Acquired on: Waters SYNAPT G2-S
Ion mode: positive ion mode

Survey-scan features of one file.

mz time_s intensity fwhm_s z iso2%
360.243 302 9.2e2 8 - -
521.298 302 8.7e2 12 - -
577.339 303 2.3e3 32 - -
304.501 303 2.0e3 19 - -
304.278 303 2.0e3 23 - -
441.192 303 1.8e3 21 - -
296.295 303 1.3e3 34 - -
304.904 303 1.2e3 7 - -
304.729 303 1.2e3 9 - -
693.332 303 1.1e3 10 - -
228.269 303 8.0e2 8 - -
327.201 304 2.7e3 35 - -
673.332 304 2.3e3 8 - -
639.398 304 2.3e3 20 - -
507.318 304 2.0e3 23 - -
304.598 304 1.8e3 11 - -
679.413 304 1.2e3 10 - -
424.222 304 1.1e3 35 - -
241.236 306 1.8e3 36 - -
110.071 306 1.5e3 15 - -
638.843 306 1.0e3 17 - -
353.217 306 9.9e2 7 - -
490.290 307 1.7e3 24 - -
573.275 308 2.4e3 28 - -
132.101 309 6.9e3 4 - -
520.329 309 1.8e3 25 - -
661.332 309 1.3e3 14 - -
489.289 310 4.9e3 69 - -
576.409 310 2.0e3 19 - -
362.305 310 1.4e3 14 - -
446.267 310 1.3e3 23 - -
214.253 310 1.2e3 7 - -
462.289 311 3.1e3 62 - -
766.269 311 1.9e3 12 - -
523.300 311 1.5e3 26 - -
650.394 312 1.5e3 18 - -
224.128 312 1.4e3 77 - -
625.277 313 1.8e3 9 - -
276.270 313 1.3e3 6 - -
445.263 314 5.2e3 69 - -
